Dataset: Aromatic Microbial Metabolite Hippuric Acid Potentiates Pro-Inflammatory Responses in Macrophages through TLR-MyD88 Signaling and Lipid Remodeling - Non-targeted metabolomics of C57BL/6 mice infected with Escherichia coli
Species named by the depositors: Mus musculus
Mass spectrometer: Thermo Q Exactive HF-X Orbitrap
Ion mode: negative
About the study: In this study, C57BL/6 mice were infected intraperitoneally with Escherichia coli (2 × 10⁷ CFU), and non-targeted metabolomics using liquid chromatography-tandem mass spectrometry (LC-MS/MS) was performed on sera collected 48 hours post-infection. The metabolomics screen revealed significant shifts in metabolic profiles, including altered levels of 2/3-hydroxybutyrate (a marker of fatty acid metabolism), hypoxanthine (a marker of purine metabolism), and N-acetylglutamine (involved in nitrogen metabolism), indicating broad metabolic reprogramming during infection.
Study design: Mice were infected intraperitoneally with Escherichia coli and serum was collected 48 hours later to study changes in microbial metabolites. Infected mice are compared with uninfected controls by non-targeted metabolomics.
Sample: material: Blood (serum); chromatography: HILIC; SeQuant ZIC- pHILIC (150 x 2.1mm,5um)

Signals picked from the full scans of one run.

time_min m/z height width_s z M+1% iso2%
11.23 194.9372 4.7e5 70 - - -
11.23 98.9559 4.4e5 10 - - -
11.23 966.7969 2.7e5 10 - - -
11.23 801.8217 2.5e5 21 - - -
11.23 68.2319 2.2e5 15 - - -
11.23 68.2325 2.1e5 15 - - -
11.23 273.9236 1.9e5 10 - - -
11.23 174.9996 1.7e5 33 - - -
11.25 194.9275 3.6e6 7 - - -
11.25 878.8147 6.2e5 19 - - -
11.25 412.8343 2.3e5 21 - - -
11.25 105.9359 1.7e5 35 - - -
11.25 728.7976 1.7e5 73 - - -
11.25 714.8228 1.6e5 46 - - -
11.25 156.9300 1.4e5 18 - - -
11.25 154.0873 1.3e5 37 - - -
11.25 194.0822 1.2e5 72 - - -
11.25 174.9287 1.2e5 34 - - -
11.25 174.9206 9.5e4 17 - - -
11.27 158.9503 4.9e5 65 - - -
11.27 889.8038 3.0e5 27 - - -
11.27 407.8383 2.8e5 36 - - -
11.27 196.9233 2.6e5 9 - - -
11.27 80.9651 2.1e5 12 - - -
11.27 158.9253 1.9e5 33 - - -
11.27 348.8169 1.6e5 20 - - -
11.27 186.1581 1.1e5 40 - - -
11.27 117.9285 1.0e5 16 - - -
11.29 350.8674 1.0e5 20 - - -
11.31 250.8825 2.4e5 43 - - -
11.31 713.8398 1.9e5 30 - - -
11.31 813.7949 1.8e5 22 - - -
11.31 258.8764 1.5e5 20 - - -
11.31 583.8028 1.5e5 27 - - -
11.31 196.9151 1.5e5 24 - - -
11.32 221.1502 1.5e5 156 - - -
11.32 284.2677 1.0e5 45 - - -
11.34 790.8327 4.5e5 36 - - -
11.34 710.8357 2.0e5 33 - - -
11.34 182.9641 1.4e5 102 - - -
11.34 815.0067 9.6e4 12 - - -
11.36 129.0921 2.5e6 8 - - -
11.36 350.9033 1.7e5 38 - - -
11.36 123.9020 9.7e4 21 - - -
11.38 175.6325 1.9e5 64 - - -
11.38 226.8604 1.0e5 18 - - -
11.38 356.8560 9.6e4 37 - - -
11.40 101.0608 5.1e6 8 - - -
11.40 73.0295 2.5e6 10 - - -
11.40 154.9656 9.0e5 37 - - -
11.40 174.9749 5.1e5 7 - - -
11.40 156.9495 3.4e5 26 - - -
11.40 297.0471 1.2e5 93 - - -
11.42 219.1755 4.9e6 15 - - -
11.42 115.0764 4.9e6 9 - - -
11.44 143.1077 5.3e6 10 - - -
11.44 249.1496 1.8e5 17 - - -
11.44 913.7490 1.4e5 20 - - -
11.46 89.0244 1.1e6 90 - - -
11.46 174.9752 3.8e5 20 - - -
11.46 901.7766 1.4e5 34 - - -
11.46 174.9911 1.2e5 33 - - -
11.46 639.0420 1.1e5 10 - - -
11.47 121.0294 4.3e6 21 - - -
11.49 527.8886 4.0e5 72 - - -
11.51 174.9382 4.3e5 12 - - -
11.53 143.1076 5.2e6 9 - - -
11.53 101.0607 5.1e6 13 - - -
11.53 84.0091 2.6e6 24 - - -
11.53 93.0013 9.4e5 117 - - -
11.53 174.9426 3.1e5 12 - - -
11.53 80.9651 2.6e5 11 - - -
11.53 334.3404 1.2e5 16 - - -
11.55 824.7807 1.1e5 20 - - -
11.55 199.1340 9.9e4 42 - - -
11.57 305.8754 2.2e5 10 - - -
11.57 549.8568 9.9e4 10 - - -
11.57 616.7602 9.9e4 17 - - -
11.59 86.9747 5.1e6 25 - - -
11.59 129.0920 2.6e6 23 - - -
11.59 350.9334 2.8e5 28 - - -
11.59 317.8601 1.4e5 19 - - -
11.59 614.7595 1.3e5 14 - - -
11.59 337.8312 1.0e5 11 - - -
11.61 612.7587 2.9e5 16 - - -
11.61 174.9769 2.8e5 3 - - -
11.61 80.9651 2.1e5 9 - - -
11.61 336.8324 1.2e5 12 - - -
11.61 156.9307 1.1e5 108 - - -
11.61 306.8757 1.0e5 12 - - -
11.62 93.0345 5.2e6 10 - - -
11.62 73.0294 2.6e6 11 - - -
11.62 205.1597 2.4e5 152 - - -
11.62 281.9340 1.6e5 73 - - -
11.64 87.0451 3.8e6 17 - - -
11.64 358.9066 7.9e5 193 - - -
11.64 174.8349 1.1e5 18 - - -
11.64 307.8763 1.1e5 10 - - -
11.64 526.8942 9.8e4 19 - - -
11.66 200.1737 1.5e5 103 - - -
